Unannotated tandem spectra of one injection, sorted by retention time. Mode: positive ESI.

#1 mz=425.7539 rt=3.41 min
177.1130;100
188.1042;81
133.0856;81
417.2404;80
89.0608;72
210.1147;66
232.1304;47
166.0916;38
144.0755;24
417.7460;23
276.1622;23
406.2509;20
221.1366;18
126.1265;16
254.1482;16
417.1909;16
265.1707;15
155.1017;12
219.1204;11
175.0947;10
301.0752;9
418.2518;9
243.1496;9
395.7188;8
395.2308;8
104.0783;8
309.1924;8
404.7206;8

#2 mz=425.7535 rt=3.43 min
133.0877;100
89.0606;82
126.1299;67
188.1035;67
166.0893;56
417.2372;52
144.0785;44
177.1145;39
298.1682;32
276.1576;28
232.2048;24
210.1263;22
295.6953;21
159.1122;21
175.1297;20
221.1417;20
373.1746;20
391.1935;20
199.1229;19
277.0955;19
131.0711;19
363.2336;18
403.2102;18
276.1277;18
115.9645;17
231.7565;17
254.1506;17
275.0895;17

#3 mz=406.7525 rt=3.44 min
89.0590;100
155.0991;51
133.0862;48
177.1137;28
221.1387;19
405.2516;16
134.0833;14
164.1099;14
248.9463;14
124.0854;12
259.0185;12
384.0074;11
375.2048;10
404.1945;10
102.0687;10
403.2034;10
265.1633;10
194.0546;9
80.0546;9
136.0085;9
188.9726;9
244.7810;8
266.1520;8
319.8775;8
131.0709;8
151.0029;8
166.0954;8
285.9832;8

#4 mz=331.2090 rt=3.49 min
331.2101;100
329.1954;19
191.0829;9
315.1297;6
216.0948;6
232.1223;4
190.0839;4
197.0756;4
148.0672;4
301.1197;4
228.0983;3
175.1093;3
288.1003;3
176.9456;3
162.0871;3
136.0730;3
136.0580;3
231.0938;3
269.1313;3
188.1120;3
212.0956;3
184.0999;2
114.0569;2
149.0809;2
189.0774;2
224.1100;2
97.9647;2
117.0690;2

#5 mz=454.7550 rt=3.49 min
453.1695;100
133.0836;23
177.1116;23
144.0730;16
80.0557;15
103.0376;14
243.1524;13
446.7394;13
181.1045;12
244.1638;12
322.0939;11
135.8712;10
442.2615;10
435.0638;9
126.0413;9
265.1629;9
163.0759;9
89.0596;8
428.0847;8
99.0431;8
451.7505;8
102.0648;7
124.0822;7
403.0083;7
425.7256;7
453.1235;7
173.0841;7
159.1171;7

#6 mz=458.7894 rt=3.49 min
133.0844;100
89.0595;70
177.1115;48
457.2277;40
243.1522;29
166.0914;24
155.0950;23
221.1390;21
87.0424;20
265.1612;16
450.2793;16
144.0732;15
102.0668;14
134.0910;13
232.1326;12
124.0858;11
199.1234;11
241.1005;10
178.1184;9
266.1666;9
391.1958;8
217.0461;7
331.1715;7
119.0875;7
151.0793;7
415.9473;7
210.1166;6
91.0703;6

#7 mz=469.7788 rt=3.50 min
133.0843;100
89.0606;81
461.2679;70
177.1146;44
221.1394;41
243.1500;27
450.2741;23
469.7775;23
254.1412;23
232.1283;22
210.1158;20
166.0916;19
298.1640;18
276.1542;16
450.7719;15
188.1052;15
87.0446;15
451.2667;15
265.1633;15
461.7652;14
155.1008;14
239.1479;13
415.2571;13
144.0811;12
117.0890;12
417.2464;12
134.0873;11
305.1634;11

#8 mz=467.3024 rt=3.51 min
89.0600;100
461.2636;85
177.1148;60
461.7701;45
133.0833;38
232.1295;31
458.7903;31
144.0780;29
221.1383;19
134.0886;18
208.1446;18
155.1035;17
450.7875;17
199.1270;15
464.7268;14
268.9012;14
188.1037;13
243.1481;12
283.1177;12
459.2966;12
387.1401;12
295.6946;11
378.7245;11
166.0831;11
276.1574;11
313.1338;10
465.3675;10
121.1002;10

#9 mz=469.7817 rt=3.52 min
89.0608;100
133.0848;68
210.1164;51
177.1124;44
166.0900;35
144.0754;32
461.7687;26
178.1178;24
450.2714;23
188.1025;20
295.6917;17
254.1390;16
450.7745;16
467.1481;16
461.2710;14
230.1484;13
447.7519;12
144.9939;11
232.1263;11
184.9359;10
374.1671;10
452.2482;10
332.1743;10
127.1146;9
155.0977;9
181.0590;9
219.1203;9
221.1375;9

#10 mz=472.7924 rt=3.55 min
89.0589;100
133.0860;95
155.0994;47
221.1377;38
177.1117;36
178.1131;25
80.0553;21
124.0818;16
199.1253;16
144.0773;15
102.0690;13
437.2772;12
219.1210;11
243.1499;11
168.1060;9
211.1183;9
146.0938;9
205.0055;8
309.1938;8
96.0932;8
131.0679;8
271.0675;8
322.0480;8
149.0236;7
150.1430;7
165.1148;7
203.7825;7
232.1292;7

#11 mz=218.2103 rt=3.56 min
218.2124;100
200.2026;12
106.0853;12
88.0761;7
130.9240;4
183.1038;4
212.9968;3
159.0052;3
215.0229;3
176.9466;3

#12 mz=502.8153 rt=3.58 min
89.0597;100
133.0868;82
177.1127;59
501.2634;50
221.1381;38
188.1033;31
166.0891;31
210.1173;22
199.1264;20
144.0759;19
243.1517;19
265.1658;13
90.0627;13
494.3062;13
155.0967;12
124.0811;11
175.0957;9
502.8141;9
87.0432;9
134.0912;8
232.1275;7
222.1424;7
354.9829;6
254.1413;6
135.0900;5
276.1561;5
146.0888;5
309.1848;5

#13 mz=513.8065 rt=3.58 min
89.0601;100
133.0860;98
177.1128;75
166.0922;53
505.2933;51
505.7964;36
243.1531;29
87.0453;26
144.0783;23
494.7975;21
210.1198;21
503.3120;20
506.3077;20
502.8102;19
188.1016;18
90.0633;15
494.3050;15
178.1173;14
254.1418;13
447.1706;12
266.1666;12
511.3217;10
276.1503;10
134.0881;9
232.1392;9
221.1335;9
362.2288;9

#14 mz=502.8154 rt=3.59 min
89.0592;100
177.1120;57
133.0850;49
501.2624;32
166.0913;28
221.1395;28
144.0780;21
188.1021;17
210.1184;15
243.1514;11
155.1000;10
472.2906;9
161.0964;8
124.0854;7
178.1169;6
134.0877;6
199.1218;6
397.2409;6
362.2423;5
131.0737;5
80.0536;5
219.1245;5
265.1672;5
254.1470;5
230.1595;5
375.1692;4
200.1285;4
375.0779;4

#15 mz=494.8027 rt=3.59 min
89.0611;100
177.1116;91
133.0869;64
193.0502;47
102.0684;42
221.1359;40
155.0970;38
87.0449;35
492.2459;27
107.0706;22
146.0955;20
475.2136;19
103.0404;18
472.2868;14
476.2216;14
475.1743;13
243.1556;12
219.1171;12
124.0730;12
131.0674;12
134.0917;11
426.7599;11
462.2762;11
492.3190;11
80.0570;11
402.4968;10
464.1117;10
331.1903;10

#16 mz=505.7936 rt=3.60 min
133.0849;100
89.0600;98
177.1134;53
144.0795;43
124.0800;30
188.1069;25
210.1186;25
221.1340;20
243.1498;18
254.1381;18
504.2926;17
188.1341;15
171.1280;15
225.0842;13
265.1653;12
166.0902;12
167.0917;12
178.1150;11
199.1427;10
87.0436;10
286.1744;10
80.0548;10
199.1261;10
90.0641;9
469.1903;9
117.0898;9
145.0814;9
181.0636;9

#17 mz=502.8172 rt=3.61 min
89.0600;100
177.1117;46
133.0847;41
155.0990;35
199.1239;33
188.1002;24
221.1385;23
210.1122;17
318.1991;16
287.1736;13
501.2547;13
168.1074;12
232.1187;11
119.0614;11
208.1322;11
193.0488;9
333.1526;9
369.2143;9
144.0745;9
177.0863;9
264.1517;8
203.1362;8
398.2486;8
102.0645;8
153.0825;8
103.0361;7
335.2042;7
80.0544;7

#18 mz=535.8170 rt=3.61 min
133.0867;100
89.0603;100
527.3051;65
535.8200;59
527.8047;54
298.1701;39
177.1115;35
144.0754;27
524.8279;24
193.0538;19
232.1282;19
525.8295;17
188.1031;16
528.3177;16
276.1445;14
221.1427;14
533.3519;13
254.1420;13
283.1846;13
107.0732;12
211.1257;11
166.0861;11
533.8379;10
134.0934;10
243.1514;9
393.2151;9
473.7966;9
450.7686;8

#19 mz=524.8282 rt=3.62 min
89.0590;100
133.0861;83
177.1115;75
523.2717;61
188.1047;45
166.0917;28
221.1372;26
80.0554;21
265.1660;19
232.1254;15
276.1570;15
144.0758;14
210.1155;14
524.8244;13
155.0985;12
243.1612;11
208.1346;11
516.3109;11
87.0433;10
297.2245;8
517.3264;8
154.8458;8
178.1241;8
124.0805;7
273.2174;7
199.1246;6
122.0671;6
134.0874;6

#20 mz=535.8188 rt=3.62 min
193.0503;100
89.0590;61
133.0868;60
232.1305;46
210.1153;46
527.3079;39
535.8170;37
527.8145;29
177.1139;26
166.0888;25
519.2451;19
525.3270;17
528.3135;17
221.1363;16
144.0750;13
87.0432;13
295.6894;13
298.1704;12
90.0626;12
218.0996;11
516.3128;10
516.8247;10
237.0762;10
524.8286;10
276.1685;9
194.0469;9
520.2435;9
242.1194;9

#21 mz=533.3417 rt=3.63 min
193.0490;100
133.0846;94
524.8290;58
527.3021;55
177.1120;35
519.2412;33
237.0783;33
188.1049;31
89.0608;30
254.1434;30
516.3155;26
149.0229;25
221.1356;21
527.8071;20
144.0737;16
295.6903;16
166.0920;15
298.1694;15
210.1229;14
210.0933;12
189.0430;12
232.1260;12
102.0738;11
146.0989;11
533.3345;11
531.2744;11
265.1833;11
199.1281;10

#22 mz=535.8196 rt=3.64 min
193.0483;100
133.0865;97
177.1117;79
89.0612;57
519.2430;41
527.3044;39
221.1409;36
535.8193;35
527.7983;30
149.0215;30
210.1146;28
520.2523;25
144.0772;24
232.1317;24
155.0993;23
237.0771;18
525.8264;16
194.0526;15
102.0686;15
117.0875;12
195.0927;12
525.3226;12
353.2202;12
243.1512;11
524.8483;11
145.0180;10
241.1384;10
281.0958;9

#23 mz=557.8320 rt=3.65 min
549.3187;100
133.0857;94
557.8315;86
89.0587;85
177.1102;74
549.8201;48
144.0788;44
254.1426;40
546.8385;35
221.1375;32
166.0909;30
555.8482;28
232.1288;25
188.1023;23
538.3401;23
210.1178;22
547.3370;20
555.3563;20
549.2513;18
239.1503;16
556.2789;15
134.0909;14
538.8307;13
102.0673;13
309.1983;12
90.0624;12
550.3227;12
178.1156;12

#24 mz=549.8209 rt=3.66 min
89.0595;100
133.0848;59
177.1115;36
188.1045;22
166.0920;21
221.1396;21
199.1260;21
144.0774;18
87.0447;18
265.1590;13
210.1192;13
80.0544;12
193.0477;10
155.0974;10
232.1290;10
111.0768;9
342.2043;9
230.1562;8
309.1946;8
243.1521;8
90.0650;7
134.0895;6
353.2204;6
320.1862;6
296.1955;5
460.2802;5
433.0477;5
192.0784;5

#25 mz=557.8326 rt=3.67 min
89.0595;100
133.0863;71
557.8314;56
549.3176;28
549.8206;25
546.8369;23
177.1116;23
166.0892;21
210.1136;19
254.1487;13
199.1235;12
550.3241;11
175.0999;10
555.3639;10
441.2673;9
144.0783;9
80.0581;9
188.1050;9
221.1439;9
276.1566;8
298.1720;8
214.1668;8
178.1099;7
537.0497;7
87.0433;7
227.0041;7
241.1015;7
125.0950;7

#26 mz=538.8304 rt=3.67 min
89.0601;100
133.0874;93
199.1274;61
177.1111;53
221.1375;41
155.0985;40
124.0823;24
243.1517;24
265.1659;22
102.0681;21
103.0379;21
239.1485;15
349.2320;15
117.0887;14
193.0488;14
537.2265;12
199.0947;11
532.7849;11
309.1887;10
375.1364;10
519.2509;10
178.1145;9
353.2233;9
134.0897;9
477.2667;9
516.7902;9
520.2568;9
519.3898;8

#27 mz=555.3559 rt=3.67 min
133.0858;100
89.0603;71
549.3201;40
177.1121;38
547.3439;32
243.1528;28
546.8433;22
221.1461;20
103.0399;18
276.1542;16
553.3047;16
375.1979;14
553.1872;13
309.1816;13
159.0333;12
265.1580;11
80.0555;10
117.0915;10
199.1299;10
527.8045;10
209.1050;10
124.0839;9
320.1838;9
329.1890;9
462.6511;9
549.8236;9
397.2410;9
115.0779;9

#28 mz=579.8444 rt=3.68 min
579.8452;100
193.0495;59
133.0851;54
89.0601;47
571.3319;37
571.8344;34
563.2669;28
149.0232;19
568.8506;19
177.1124;18
221.1340;14
572.3439;13
577.8737;13
265.1667;12
188.1053;11
210.1170;10
569.3589;10
134.0882;9
243.1489;9
276.1574;9
232.1304;9
569.8456;8
144.0750;8
194.0532;7
560.3377;7
208.1344;7
111.0744;6
577.3641;6

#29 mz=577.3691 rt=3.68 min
193.0503;100
133.0857;84
89.0604;69
177.1110;64
568.8530;52
571.3366;42
563.2744;31
569.3460;25
221.1439;17
149.0228;15
577.3687;15
571.8430;14
144.0759;14
560.3314;14
117.0917;12
238.1633;12
296.1922;11
569.8705;11
219.1160;11
298.1764;11
90.0657;11
464.2510;10
188.0994;10
232.1298;10
276.1552;10
438.2399;10
145.0190;9
428.9871;9

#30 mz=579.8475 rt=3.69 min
193.0487;100
133.0848;87
579.8452;86
89.0597;62
571.3335;57
563.2737;41
177.1102;38
569.3522;32
571.8394;32
568.8553;28
577.3778;19
237.0744;19
572.3342;18
144.0755;17
210.1163;17
577.8864;16
560.3394;14
221.1392;12
149.0240;11
525.2827;11
276.1558;10
287.1794;10
325.1333;9
166.0874;9
254.1390;9
564.2670;8
561.3469;8
195.0525;8

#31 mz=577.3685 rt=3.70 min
89.0600;100
133.0850;81
568.8536;60
193.0493;60
571.3254;37
574.3423;33
577.3643;28
177.1117;26
221.1348;26
147.0678;26
563.2753;22
569.3710;22
571.8358;22
575.3651;17
155.1049;15
511.3064;15
560.8486;15
212.1328;14
535.3764;13
112.0835;13
572.3358;13
561.3631;13
369.1508;12
219.0626;12
237.0750;12
213.1223;12
254.0562;11
562.9774;11

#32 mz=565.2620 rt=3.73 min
565.2653;100
389.2310;48
390.2349;12
133.0873;10
177.1107;8
221.1354;6
181.0113;6
407.2381;4
533.2170;4
563.3492;4
159.0984;4
89.0604;3
563.2834;3
168.0843;3
199.1196;3
239.1191;3
448.3085;3
149.0307;3
453.6703;3
217.1064;3
493.2777;3
187.0920;3
521.8511;3
269.1316;3
284.1418;3
441.2022;3
538.2957;3
98.0343;3

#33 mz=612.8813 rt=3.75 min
133.0858;100
177.1105;43
89.0584;40
221.1378;32
612.8828;27
611.3167;21
232.1227;16
210.1189;15
188.1061;14
166.0886;14
103.0393;11
131.0706;11
609.3425;11
134.0869;10
87.0446;10
160.0723;10
295.6889;9
610.3412;9
243.1528;9
309.1938;9
610.8523;7
425.2177;7
208.1378;6
254.1453;6
353.2164;6
217.1043;6
326.2206;6
398.2613;6

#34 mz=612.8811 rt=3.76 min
89.0590;100
611.3326;60
133.0868;54
177.1146;25
265.1667;22
612.8841;18
601.3416;13
309.1996;13
320.2014;11
390.2677;10
87.0457;10
178.1113;9
609.3477;9
403.1876;8
122.0633;8
143.0152;8
252.1681;8
611.1938;8
165.0914;8
167.0864;8
519.2111;8
134.0919;7
188.1006;7
298.1651;7
450.2791;7
285.0588;7
579.8405;7
110.8433;7

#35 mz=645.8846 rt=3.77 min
645.8871;100
133.0860;58
643.4091;48
637.8723;38
637.3773;37
644.0114;33
643.9039;31
635.3909;29
638.3772;29
89.0604;28
634.8922;28
177.1111;27
166.0924;18
320.1866;18
188.0997;15
636.4015;13
175.0944;12
144.0800;11
265.1674;11
643.2599;11
254.1459;10
178.1179;10
276.1546;10
628.2286;10
338.7157;9
353.2223;9
449.8136;9
504.4966;8

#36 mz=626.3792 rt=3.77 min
623.0303;100
624.0340;34
133.0870;17
177.1112;13
89.0599;11
623.3251;9
246.9261;8
624.3278;8
541.0068;7
623.8746;5
351.9597;4
478.9946;4
624.3770;4
221.1402;4
248.9163;4
287.9496;4
477.9839;4
227.9271;4
289.9406;4
199.1299;4
540.0071;3
393.9656;3
615.3453;3
353.2159;3
413.9826;3
131.0694;3
193.0505;3
247.9319;3

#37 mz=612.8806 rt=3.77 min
133.0848;100
177.1111;90
89.0594;62
232.1279;29
611.3287;26
184.0978;19
221.1352;17
317.7032;15
243.1592;15
188.1091;14
205.1260;14
90.0634;14
117.0885;14
326.2097;13
425.0057;13
504.3418;13
266.1599;12
431.1368;12
191.0899;11
199.1229;11
297.2353;11
113.0606;10
255.2098;10
230.1565;10
173.0760;10
190.1139;10
210.1156;10
309.1516;10

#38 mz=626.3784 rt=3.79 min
623.0312;100
624.0400;32
177.1145;13
133.0844;11
541.0048;10
245.9361;8
623.3096;7
89.0611;6
624.3261;6
622.0256;5
331.9534;5
221.1385;5
477.0016;5
290.9240;4
393.9757;4
243.9391;4
478.9980;4
624.3745;3
246.9161;3
269.9356;3
103.0402;3
125.9918;3
477.9869;3
247.9407;3
144.0799;3
309.1874;3
117.0899;3
540.0110;3

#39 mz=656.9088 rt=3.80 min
89.0588;100
133.0874;63
177.1113;55
188.1068;30
656.9174;26
655.3513;24
435.1450;20
653.3641;19
397.1909;18
433.1560;17
144.0797;16
648.3946;16
295.6972;15
124.0854;14
398.1734;14
131.0719;13
434.1425;13
646.3830;13
254.1500;13
219.1217;12
588.7230;12
208.1281;12
145.0227;11
354.2304;11
155.0983;10
135.0997;10
198.0737;10
241.1314;10

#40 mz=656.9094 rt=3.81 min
133.0839;100
89.0601;72
655.3544;34
655.1742;29
166.0932;28
433.1524;28
232.1279;26
435.1538;25
265.1632;23
656.9128;22
144.0792;20
397.1758;19
653.3760;17
654.4254;16
309.1918;15
398.1777;15
177.1133;15
648.8962;12
159.0991;12
398.1584;12
510.0245;12
544.9327;12
131.0693;12
496.9518;11
529.3297;11
158.1384;11
243.1527;11
451.1913;11

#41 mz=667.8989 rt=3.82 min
667.8998;100
133.0872;78
656.9077;56
89.0606;55
665.9304;48
221.1363;32
665.4270;31
659.4032;23
666.3695;18
193.0473;18
177.1110;17
146.0951;16
144.0795;15
648.3924;15
622.0233;15
194.0514;13
638.3800;12
131.0760;11
569.1497;11
657.9261;11
468.2363;10
192.9470;10
601.3712;10
504.0952;9
166.0895;9
632.3069;9
659.8757;9
178.1069;9

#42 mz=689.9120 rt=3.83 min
689.9124;100
133.0850;45
687.4376;34
89.0613;32
681.4062;28
177.1128;26
687.9341;24
681.8979;18
221.1381;17
124.0802;14
679.4255;14
678.9333;12
488.2250;10
682.4016;10
193.0478;10
687.2867;10
265.1672;9
276.1440;9
252.9316;9
449.7871;8
232.1246;8
235.1236;8
217.0343;8
303.1258;8
243.0222;8
261.1030;8
466.0597;8
179.1224;7

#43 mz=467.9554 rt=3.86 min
133.0854;100
89.0603;53
177.1128;46
221.1401;28
102.0689;13
144.0786;12
210.1192;11
166.0927;10
124.0804;10
199.1205;9
215.1342;9
155.0995;7
80.0554;6
103.0376;6
146.0928;6
207.7852;6
90.0623;6
243.1546;6
465.2843;6
371.2225;6
178.1142;5
399.0336;5
277.1003;5
327.2039;5
87.0457;5
221.1128;5
466.2894;5
349.1935;4

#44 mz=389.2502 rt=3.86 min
389.2515;100
387.2368;12
136.9227;3
200.0939;3
258.1272;3
129.1027;3
323.1237;3
253.0610;3
263.9923;3
303.1576;3
224.1022;2
240.1091;2
249.0966;2
307.1615;2
186.1949;2
203.1029;2
115.9471;2
387.2067;2
128.0608;2
340.8360;2
352.9661;2
153.0897;2
112.0911;2
206.9658;2
107.0456;2
119.0849;2
348.9655;2
371.2333;2

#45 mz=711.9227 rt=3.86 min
711.9194;100
709.4460;67
133.0845;53
89.0588;51
265.1631;31
709.9493;29
703.4080;23
177.1127;23
700.9407;19
193.0517;18
178.1140;16
325.1417;14
266.1654;13
694.4187;13
703.0908;12
87.0437;12
677.2986;12
700.8300;12
413.1652;11
507.9460;11
221.1345;11
166.0918;11
373.8696;11
124.0799;10
703.9119;10
155.0989;10
437.2292;10
236.9605;9

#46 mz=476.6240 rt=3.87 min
89.0592;100
133.0862;100
177.1115;89
155.1007;56
102.0666;48
124.0815;43
221.1407;35
188.1040;32
146.0927;24
80.0566;22
473.9183;18
243.1494;17
232.1329;14
175.0933;10
115.0798;10
210.1143;10
287.1759;9
90.0623;9
147.1044;8
233.7883;8
166.0897;8
167.8839;7
134.0900;7
270.8525;7
272.8342;6
143.0939;6
270.1198;6
283.8205;6

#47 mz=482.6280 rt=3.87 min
133.0866;100
89.0588;75
177.1137;66
155.0990;55
221.1391;44
146.0942;32
124.0817;27
402.1846;26
144.0770;17
168.1075;16
188.1030;15
199.1254;15
232.1297;15
111.0716;15
265.1580;14
102.0732;14
166.0882;13
403.1935;12
446.2843;12
243.1526;11
87.0400;10
103.0377;9
384.1681;9
174.0812;8
309.1986;8
178.1152;8
160.0417;7
243.0947;7

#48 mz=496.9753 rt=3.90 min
133.0856;100
89.0589;66
146.0938;36
80.0543;16
199.1269;16
155.0991;15
177.1051;14
210.1125;14
124.0799;10
166.0869;10
221.1282;10
442.2662;9
87.0414;8
335.1139;8
316.1682;7
144.0781;7
188.0973;7
265.1647;7
277.1056;7
211.1014;7
274.1812;7
191.0792;7
102.0670;6
287.6832;6
436.4795;6
164.1046;6
217.1028;6
237.1317;6

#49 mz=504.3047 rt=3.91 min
133.0855;100
177.1124;71
89.0583;69
155.0984;37
221.1382;36
188.1059;31
232.1341;30
166.0905;25
210.1154;19
265.1389;18
276.1565;16
146.0981;16
502.2853;16
80.0560;16
283.1397;15
117.0914;14
208.1472;14
501.2405;14
102.0673;14
447.2630;14
461.0076;13
134.0902;12
283.1774;12
416.8477;12
265.1654;12
131.0689;12
411.7281;12
124.0789;11

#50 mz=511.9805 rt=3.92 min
133.0851;100
89.0587;77
177.1116;41
124.0799;40
102.0684;26
166.0912;25
243.1529;25
221.1375;21
199.1235;20
80.0548;19
315.2315;18
144.0778;18
146.0936;17
478.2596;16
505.9611;15
155.1006;14
480.3000;14
232.1318;13
215.1264;12
276.1480;12
479.2720;11
210.1105;11
462.2693;11
175.0909;9
213.1685;9
497.2926;8
146.0407;8
461.2477;8

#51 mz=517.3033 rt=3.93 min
462.2679;100
480.2776;33
463.2697;32
337.2531;20
498.2880;13
126.0213;12
481.2805;10
227.1429;8
464.2701;7
319.2419;6
213.1621;6
338.2563;5
199.1488;5
208.0643;4
482.2749;4
209.1349;4
159.1172;3
89.0599;3
185.1340;3
133.0862;3
227.1793;3
499.2932;3
320.2451;3
225.1620;2
229.1576;2
199.1250;2
173.1335;2
157.1002;2

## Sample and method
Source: Homo sapiens
MS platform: maXis
Study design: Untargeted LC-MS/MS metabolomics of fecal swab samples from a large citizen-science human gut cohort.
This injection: clinical group: unhealthy (not otherwise specified); material: feces; extract: 90% ethanol, resuspended in 50% methanol
Data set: AmericanGut3K dataset
Tags: Fecal
MassIVE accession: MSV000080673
